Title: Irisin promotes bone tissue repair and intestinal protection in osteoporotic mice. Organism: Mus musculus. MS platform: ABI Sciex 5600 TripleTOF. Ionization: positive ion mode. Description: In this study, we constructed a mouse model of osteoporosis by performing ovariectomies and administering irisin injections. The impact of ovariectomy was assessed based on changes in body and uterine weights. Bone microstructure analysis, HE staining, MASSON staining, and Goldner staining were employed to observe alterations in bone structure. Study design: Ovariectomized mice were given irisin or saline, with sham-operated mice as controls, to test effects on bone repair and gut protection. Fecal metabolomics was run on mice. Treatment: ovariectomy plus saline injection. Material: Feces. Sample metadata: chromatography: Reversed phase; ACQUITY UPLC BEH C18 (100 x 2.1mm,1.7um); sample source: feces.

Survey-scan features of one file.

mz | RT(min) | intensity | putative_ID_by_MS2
99.0809 | 0.14 | 1.1e8 | C6H11O+
81.0705 | 0.25 | 3.9e7 |
90.5264 | 0.25 | 3.0e7 |
98.5126 | 0.25 | 2.3e7 |
81.0706 | 0.32 | 3.7e7 |
81.0705 | 0.40 | 3.8e7 |
98.5126 | 0.41 | 2.2e7 |
99.0809 | 0.53 | 1.1e8 | C6H11O+
81.0706 | 0.53 | 3.9e7 |
98.5126 | 0.53 | 2.5e7 |
141.9589 | 0.53 | 1.6e7 |
82.5377 | 0.54 | 1.5e7 |
82.0145 | 0.55 | 1.4e7 |
83.5364 | 0.57 | 3.9e7 |
83.0379 | 0.57 | 2.8e7 |
94.0456 | 0.60 | 1.7e8 |
83.5364 | 0.60 | 1.2e8 |
95.0443 | 0.60 | 3.0e7 |
82.5377 | 0.63 | 1.2e9 |
82.0145 | 0.63 | 3.5e8 |
84.9603 | 0.64 | 3.6e7 |
92.0405 | 0.64 | 2.2e7 |
167.0130 | 0.64 | 2.2e7 |
141.0510 | 0.64 | 1.1e7 |
97.9918 | 0.64 | 1.1e7 |
82.5377 | 0.65 | 1.4e9 |
110.0091 | 0.65 | 6.2e8 |
123.0406 | 0.65 | 4.9e8 |
82.0145 | 0.65 | 4.6e8 |
94.0456 | 0.65 | 3.9e8 |
128.0195 | 0.65 | 3.6e8 |
83.5364 | 0.65 | 2.1e8 |
83.0383 | 0.65 | 1.9e8 |
100.0248 | 0.65 | 1.9e8 |
90.5264 | 0.65 | 1.2e8 |
125.9865 | 0.65 | 1.1e8 |
83.0152 | 0.65 | 6.0e7 |
95.0443 | 0.65 | 5.7e7 |
81.5213 | 0.65 | 5.4e7 |
94.5460 | 0.65 | 4.2e7 |
218.9841 | 0.65 | 2.4e7 |
84.0380 | 0.65 | 1.7e7 |
91.5429 | 0.65 | 1.1e7 |
151.0355 | 0.66 | 7.2e8 |
223.9894 | 0.66 | 1.5e8 |
152.0364 | 0.66 | 7.7e7 |
124.0414 | 0.66 | 5.9e7 |
101.0256 | 0.66 | 2.4e7 |
94.5471 | 0.66 | 2.3e7 |
200.9733 | 0.66 | 2.2e7 |
86.9933 | 0.66 | 1.7e7 |
111.0607 | 0.66 | 1.6e7 |
216.9510 | 0.66 | 1.1e7 |
94.0456 | 0.67 | 3.8e8 |
242.0000 | 0.67 | 2.0e8 |
265.0159 | 0.67 | 1.4e8 |
112.0873 | 0.67 | 4.6e7 |
239.9670 | 0.67 | 4.4e7 |
274.1401 | 0.67 | 1.9e7 |
139.5274 | 0.67 | 1.2e7 |
95.0608 | 0.67 | 1.0e7 |
147.1130 | 0.69 | 1.0e8 |
146.1654 | 0.69 | 8.9e7 | spermidine, C7H19N3 [M+H]+
111.0099 | 0.69 | 6.5e7 |
130.0865 | 0.69 | 3.2e7 | C6H12NO2+
308.2184 | 0.69 | 2.7e7 |
309.1659 | 0.69 | 2.0e7 | C12H25N2O7+
129.1388 | 0.69 | 1.2e7 | C7H17N2+
84.0813 | 0.69 | 1.1e7 |
104.1074 | 0.71 | 1.2e7 | C5H14NO [M]+
112.8961 | 0.74 | 2.5e7 |
188.1761 | 0.75 | 4.0e7 | N1-Acetylspermidine, C9H21N3O [M+H]+
114.8933 | 0.75 | 1.4e7 |
122.9248 | 0.76 | 1.8e7 |
219.0269 | 0.79 | 3.1e7 |
381.0798 | 0.79 | 2.1e7 |
289.1399 | 0.79 | 1.2e7 |
259.1293 | 0.79 | 1.2e7 |
104.1074 | 0.80 | 6.5e8 | C5H14NO [M]+
156.0422 | 0.80 | 2.3e7 |
249.0376 | 0.80 | 1.5e7 |
203.0529 | 0.80 | 1.5e7 |
221.1863 | 0.80 | 1.1e7 |
148.1332 | 0.81 | 1.0e9 |
114.0665 | 0.81 | 9.3e7 |
141.0659 | 0.81 | 4.4e7 |
170.0329 | 0.81 | 3.7e7 |
162.1126 | 0.81 | 3.3e7 | C7H16NO3+
273.1448 | 0.81 | 1.5e7 |
152.0221 | 0.81 | 1.5e7 |
287.2445 | 0.81 | 1.1e7 |
138.0526 | 0.81 | 1.0e7 |
116.0709 | 0.82 | 4.6e8 |
260.0535 | 0.82 | 3.3e8 |
118.0864 | 0.82 | 1.9e8 |
132.0769 | 0.82 | 1.8e8 |
244.0795 | 0.82 | 8.2e7 | C8H15NNaO6+
265.1121 | 0.82 | 5.2e7 | C12H17N4OS+
133.0596 | 0.82 | 4.5e7 |
214.0591 | 0.82 | 3.8e7 |
203.1505 | 0.82 | 1.0e7 |
148.1332 | 0.83 | 1.8e9 | C7H18NO2+
101.0601 | 0.83 | 1.0e8 |
100.0761 | 0.83 | 5.8e7 |
146.1177 | 0.83 | 3.7e7 | C7H16NO2+
176.0920 | 0.83 | 2.9e7 | C7H14NO4+
233.0425 | 0.83 | 1.8e7 |
345.1660 | 0.83 | 1.4e7 |
217.0686 | 0.83 | 1.4e7 |
282.0488 | 0.83 | 1.3e7 |
141.0659 | 0.84 | 2.3e8 |
154.0976 | 0.84 | 2.1e8 | N-Acetylhistamine, C7H11N3O [M+H]+
250.1288 | 0.84 | 3.6e7 | C10H20NO6+
123.0554 | 0.84 | 3.5e7 | C6H7N2O+
112.0509 | 0.84 | 3.3e7 |
189.1236 | 0.84 | 2.9e7 |
318.0952 | 0.84 | 1.5e7 |
217.1298 | 0.84 | 1.3e7 |
160.1333 | 0.85 | 3.1e8 | C8H18NO2+
280.1394 | 0.85 | 2.0e8 | C11H22NO7+
139.0503 | 0.85 | 1.5e8 | Urocanic acid, C6H6N2O2 [M+H]+
119.0898 | 0.85 | 5.5e7 |
130.0864 | 0.85 | 5.5e7 |
246.1088 | 0.85 | 5.2e7 | C9H16N3O5+
192.1597 | 0.85 | 3.9e7 |
262.1289 | 0.85 | 3.7e7 |
230.1866 | 0.85 | 1.9e7 |
118.1227 | 0.85 | 1.9e7 |
162.0762 | 0.85 | 1.8e7 | C6H12NO4+
190.1075 | 0.85 | 1.7e7 |
173.0922 | 0.85 | 1.6e7 |
204.1233 | 0.85 | 1.5e7 |
187.1079 | 0.85 | 1.5e7 |
145.1336 | 0.85 | 1.4e7 |
186.0875 | 0.85 | 1.2e7 |
247.1291 | 0.85 | 1.2e7 |
168.1133 | 0.85 | 1.1e7 |
174.1127 | 0.85 | 1.1e7 |
137.0459 | 0.86 | 5.2e7 |
242.0428 | 0.87 | 2.3e7 |
102.0553 | 0.87 | 1.6e7 |
150.0584 | 0.88 | 1.6e8 | Methionine, C5H11NO2S [M+H]+
182.0815 | 0.88 | 8.1e7 | C9H12NO3+
130.0501 | 0.88 | 7.2e7 |
133.0319 | 0.88 | 3.5e7 | C5H9O2S+
84.0450 | 0.88 | 2.0e7 |
165.0547 | 0.88 | 1.2e7 |
104.1074 | 0.90 | 1.4e8 | C5H14NO [M]+
175.0019 | 0.90 | 2.4e7 |
101.0312 | 0.90 | 1.6e7 |
226.0688 | 0.90 | 1.5e7 |
79.0219 | 0.91 | 1.8e8 |
90.0555 | 0.91 | 8.9e7 |
228.0272 | 0.91 | 3.7e7 |
140.0343 | 0.91 | 3.0e7 |
212.0533 | 0.91 | 3.0e7 |
294.1549 | 0.91 | 1.1e7 |
124.0394 | 0.92 | 3.5e8 |
132.1020 | 0.92 | 1.0e8 | C6H14NO2+
86.0970 | 0.92 | 3.7e7 |
120.0657 | 0.92 | 2.7e7 |
309.1658 | 0.92 | 1.0e7 |
79.0219 | 0.94 | 1.9e8 |
252.1081 | 0.94 | 1.1e7 |
148.0607 | 0.95 | 1.8e8 |
176.1033 | 0.95 | 5.0e7 | Citrulline, C6H13N3O3 [M+H]+
159.0766 | 0.95 | 2.2e7 | C6H11N2O3+
310.1134 | 1.01 | 1.6e7 |
79.0219 | 1.03 | 1.9e8 |
99.0809 | 1.03 | 6.8e7 |
118.0865 | 1.05 | 2.4e8 |
99.0808 | 1.08 | 8.5e7 |
99.0809 | 1.12 | 9.0e7 |
81.0705 | 1.12 | 3.2e7 |
152.0557 | 1.13 | 3.7e7 | C5H6N5O+
79.0218 | 1.14 | 2.8e8 |
118.0865 | 1.15 | 5.0e8 |
160.1334 | 1.15 | 1.8e8 | C8H18NO2+
113.0348 | 1.15 | 1.2e8 |
154.0976 | 1.16 | 1.1e8 | N-Acetylhistamine, C7H11N3O [M+H]+
136.0619 | 1.16 | 5.8e7 | C5H6N5+
216.2073 | 1.16 | 4.7e7 | C11H26N3O+
250.1288 | 1.16 | 2.8e7 | C10H20NO6+
189.1236 | 1.16 | 2.0e7 |
244.0931 | 1.16 | 1.1e7 |
124.0395 | 1.17 | 1.6e9 |
137.0458 | 1.17 | 1.2e9 |
150.0585 | 1.17 | 7.0e8 |
280.1394 | 1.17 | 2.5e8 | C11H22NO7+
192.1598 | 1.17 | 1.8e8 | C9H22NO3+
133.0319 | 1.17 | 1.4e8 | C5H9O2S+
112.0509 | 1.17 | 8.5e7 |
145.1336 | 1.17 | 6.3e7 |
262.1289 | 1.17 | 6.2e7 |
104.0532 | 1.17 | 3.9e7 | C4H10NS+
166.0725 | 1.17 | 3.9e7 | C6H8N5O+
146.1176 | 1.17 | 2.7e7 | C7H16NO2+
187.1079 | 1.17 | 2.5e7 |
228.0982 | 1.17 | 2.2e7 |
204.1232 | 1.17 | 1.9e7 |
123.0556 | 1.17 | 1.8e7 |
247.1294 | 1.17 | 1.6e7 |
138.0429 | 1.17 | 1.5e7 |
203.1392 | 1.17 | 1.5e7 |
156.0656 | 1.17 | 1.5e7 |
286.0972 | 1.17 | 1.5e7 |
307.1867 | 1.17 | 1.4e7 |
188.0919 | 1.17 | 1.4e7 |
170.0813 | 1.17 | 1.2e7 |
243.1343 | 1.17 | 1.1e7 |
230.1866 | 1.18 | 3.2e8 |
168.1134 | 1.18 | 2.3e8 | C8H13N3O [M+H]+
312.1116 | 1.18 | 1.2e8 |
102.1281 | 1.18 | 3.7e7 |
174.1127 | 1.18 | 3.5e7 | C8H16NO3+
186.0762 | 1.18 | 2.7e7 | C8H12NO4+
273.0845 | 1.18 | 2.7e7 |
202.1803 | 1.18 | 2.5e7 | C11H24NO2+
245.1135 | 1.18 | 2.3e7 |
294.1009 | 1.18 | 2.0e7 |
217.1186 | 1.18 | 1.8e7 |
144.1020 | 1.18 | 1.7e7 |
227.1392 | 1.18 | 1.4e7 |
491.2472 | 1.18 | 1.3e7 |
112.0396 | 1.18 | 1.2e7 |
301.1759 | 1.18 | 1.1e7 |
291.1553 | 1.18 | 1.1e7 |
250.1552 | 1.18 | 1.0e7 |
140.0343 | 1.19 | 5.9e7 |
246.1274 | 1.19 | 3.4e7 |
204.0869 | 1.19 | 3.3e7 | C8H14NO5+
165.0547 | 1.19 | 2.6e7 |
197.1286 | 1.19 | 1.4e7 | C10H17N2O2+
153.0407 | 1.20 | 4.3e8 |
130.0500 | 1.20 | 8.7e7 |
236.1130 | 1.20 | 2.6e7 |
126.0551 | 1.20 | 1.4e7 |
125.1074 | 1.20 | 1.2e7 |
150.0774 | 1.20 | 1.2e7 |
269.1498 | 1.20 | 1.1e7 |
289.1396 | 1.20 | 1.1e7 |
344.1344 | 1.22 | 1.1e8 |
182.1287 | 1.22 | 2.6e7 | C9H16N3O+
326.1237 | 1.22 | 1.5e7 |
333.1483 | 1.22 | 1.2e7 |
213.1236 | 1.22 | 1.1e7 |
86.0970 | 1.23 | 8.9e7 |
184.0606 | 1.23 | 3.8e7 |
258.1088 | 1.23 | 1.6e7 |
211.1443 | 1.23 | 1.1e7 |
190.1075 | 1.24 | 2.1e7 | C8H16NO4+
261.1448 | 1.24 | 1.7e7 | C11H21N2O5+
154.0863 | 1.24 | 1.3e7 |
260.1972 | 1.24 | 1.1e7 |
182.0813 | 1.25 | 1.2e9 | C9H12NO3+
165.0547 | 1.25 | 2.0e8 |
136.0758 | 1.25 | 1.5e8 | C8H10NO+
123.0442 | 1.25 | 4.9e7 |
147.0441 | 1.25 | 2.7e7 | C9H7O2+
119.0493 | 1.25 | 2.6e7 | C8H7O+
190.0711 | 1.25 | 1.7e7 |
91.0547 | 1.25 | 1.4e7 | C7H7+
174.1239 | 1.27 | 1.5e7 | C7H16N3O2+
132.1020 | 1.28 | 1.3e9 | C6H14NO2+
86.0970 | 1.28 | 4.6e8 |
268.1043 | 1.30 | 6.3e7 | C10H13N5O4 [M+H]+
132.1020 | 1.33 | 2.4e9 | C6H14NO2+
87.1003 | 1.33 | 5.0e7 |
86.0970 | 1.34 | 9.0e8 |
137.0458 | 1.34 | 1.1e8 |
132.0980 | 1.36 | 2.1e7 |
259.1291 | 1.36 | 1.2e7 | C11H19N2O5+
284.0993 | 1.37 | 2.4e7 | C10H14N5O5+
240.0868 | 1.38 | 2.3e7 | C11H14NO5+
252.1092 | 1.39 | 9.9e7 |
269.0883 | 1.39 | 3.4e7 |
136.0619 | 1.39 | 2.4e7 |
294.1549 | 1.40 | 4.7e8 |
230.2228 | 1.40 | 1.4e7 | C12H28N3O+
456.2077 | 1.40 | 1.2e7 | C18H34NO12+
217.1548 | 1.41 | 1.8e7 | C10H21N2O3+
132.1020 | 1.43 | 2.8e9 |
276.1443 | 1.44 | 1.2e8 |
86.0970 | 1.46 | 7.5e8 |
236.1859 | 1.47 | 3.5e7 |
79.0219 | 1.48 | 1.9e7 |
137.0458 | 1.50 | 4.6e8 |
152.0567 | 1.53 | 1.9e8 |
127.0504 | 1.53 | 1.1e8 | Thymine, C5H6N2O2 [M+H]+
268.1043 | 1.53 | 6.3e7 | 2'-Deoxyguanosine, C10H13N5O4 [M+H]+
128.0708 | 1.54 | 1.2e7 | C6H10NO2+
137.0458 | 1.57 | 9.7e8 |
505.1791 | 1.57 | 5.8e7 | C20H25N8O8+
264.1444 | 1.57 | 3.2e7 | C11H22NO6+
253.0934 | 1.57 | 2.7e7 | C10H13N4O4+
138.0430 | 1.57 | 1.4e7 |
181.1337 | 1.57 | 1.1e7 | C10H17N2O+
229.1186 | 1.58 | 1.9e7 |
189.1236 | 1.58 | 1.1e7 |
184.0606 | 1.59 | 1.5e7 |
198.0949 | 1.60 | 1.1e7 |
182.1291 | 1.63 | 3.3e7 | C9H16N3O+
153.0408 | 1.65 | 2.1e8 |
434.1895 | 1.66 | 1.1e8 |
345.2025 | 1.67 | 1.6e7 |
275.1241 | 1.71 | 1.1e7 | C11H19N2O6+
285.0837 | 1.72 | 2.7e7 |
315.1921 | 1.73 | 3.1e7 |
217.1551 | 1.76 | 2.6e7 | C10H21N2O3+
188.1285 | 1.79 | 4.8e7 |
215.1396 | 1.79 | 3.0e7 | C10H19N2O3+
145.0497 | 1.81 | 2.0e7 | C6H9O4+
101.0602 | 1.81 | 1.0e7 |
144.0480 | 1.82 | 1.6e7 |
115.0393 | 1.83 | 3.3e7 |
247.1294 | 1.83 | 1.6e7 |
162.0551 | 1.83 | 1.4e7 | C9H8NO2+
204.1234 | 1.84 | 2.3e7 |
266.1252 | 1.85 | 2.5e7 | C11H16N5O3+
280.2122 | 1.85 | 2.3e7 |
199.1080 | 1.85 | 1.9e7 | C9H15N2O3+
127.0504 | 1.86 | 1.3e8 |
269.0884 | 1.86 | 1.5e7 | C10H13N4O5+
225.1599 | 1.88 | 1.1e7 | C12H21N2O2+
120.0809 | 1.89 | 8.3e8 | C8H10N+
328.1394 | 1.89 | 2.1e8 |
310.1287 | 1.89 | 4.2e7 |
166.0863 | 1.90 | 2.7e9 |
103.0546 | 1.90 | 5.7e7 |
278.1601 | 1.90 | 3.2e7 |
131.0492 | 1.90 | 2.4e7 |
149.0598 | 1.90 | 1.8e7 |
107.0494 | 1.90 | 1.3e7 |
260.1496 | 1.93 | 1.9e7 | C12H22NO5+
255.1705 | 1.93 | 1.2e7 |
166.0806 | 1.94 | 1.6e7 |
100.0761 | 1.97 | 4.2e7 |
298.1288 | 1.97 | 1.3e7 | C14H20NO6+
349.1762 | 1.97 | 1.2e7 |
169.0973 | 1.98 | 5.1e7 | C8H13N2O2+
279.1344 | 1.98 | 2.0e7 | C14H19N2O4+
219.1343 | 1.98 | 1.4e7 | C9H19N2O4+
220.1182 | 2.00 | 2.4e8 | pantothenic acid, C9H17NO5 [M+H]+
262.1292 | 2.03 | 1.3e7 |
233.1500 | 2.05 | 2.3e7 |
302.1970 | 2.06 | 4.1e7 |
189.1237 | 2.06 | 3.8e7 | C8H17N2O3+
203.1396 | 2.06 | 2.7e7 |
243.1836 | 2.08 | 2.9e7 |
308.1976 | 2.09 | 1.7e7 |
196.1449 | 2.11 | 1.2e7 |
232.1551 | 2.12 | 1.8e7 | CAR 4:0, C11H21NO4 [M+H]+
222.1131 | 2.15 | 2.4e7 |
391.2084 | 2.15 | 1.4e7 | C17H31N2O8+
229.1553 | 2.17 | 9.2e7 |
367.1510 | 2.17 | 1.2e7 |
298.0977 | 2.17 | 1.2e7 | 5'-methylthioadenosine, C11H15N5O3S [M+H]+
218.1029 | 2.20 | 2.3e7 |
218.1393 | 2.20 | 1.9e7 | C10H20NO4+
276.0695 | 2.23 | 1.8e7 |
223.1081 | 2.23 | 1.3e7 | Glycyl-L-phenylalanine, C11H14N2O3 [M+H]+
248.1399 | 2.23 | 1.1e7 |
205.0975 | 2.25 | 2.4e8 | C11H13N2O2+
188.0709 | 2.25 | 1.4e8 |
261.1451 | 2.30 | 3.6e7 | gamma-Glutamylleucine, C11H20N2O5 [M+H]+
238.1078 | 2.30 | 1.1e7 |
231.1708 | 2.31 | 3.8e7 | ValylIsoleucine, C11H22N2O3 [M+H]+
319.1520 | 2.31 | 1.0e7 |
127.0393 | 2.34 | 1.1e7 |
225.1237 | 2.36 | 1.3e7 |
129.0549 | 2.37 | 2.3e7 |
190.0502 | 2.41 | 2.2e8 |
295.1296 | 2.42 | 1.6e7 |
269.1138 | 2.42 | 1.1e7 | C12H17N2O5+
144.0809 | 2.44 | 6.0e7 |
161.1075 | 2.44 | 1.5e7 | C10H13N2+
247.1080 | 2.49 | 1.0e7 | C13H15N2O3+
316.2122 | 2.51 | 3.6e7 | C16H30NO5+
263.1394 | 2.52 | 1.8e7 |
260.0743 | 2.52 | 1.6e7 |
208.0606 | 2.53 | 5.1e8 | C10H10NO4+
162.0551 | 2.53 | 1.2e8 | C9H8NO2+
230.0426 | 2.53 | 1.2e7 |
234.1338 | 2.53 | 1.1e7 |
245.1863 | 2.55 | 2.8e7 | C12H25N2O3+
217.0974 | 2.55 | 1.2e7 |
377.1462 | 2.60 | 2.0e7 |
252.1233 | 2.60 | 1.2e7 |
231.1133 | 2.63 | 1.8e7 | C13H15N2O2+
258.2069 | 2.70 | 6.4e7 | C14H28NO3+
269.1754 | 2.72 | 1.1e7 |
193.1227 | 2.75 | 1.5e7 | C12H17O2+
231.1707 | 2.80 | 2.8e7 | C11H23N2O3+
253.1801 | 2.83 | 3.6e7 | C15H25O3+
235.1697 | 2.83 | 2.3e7 |
223.1696 | 2.83 | 1.6e7 | C14H23O2+
227.1280 | 2.87 | 4.2e7 |
121.1014 | 2.87 | 1.6e7 | C9H13+
209.1173 | 2.87 | 1.5e7 | C12H17O3+
191.1068 | 2.87 | 1.3e7 |
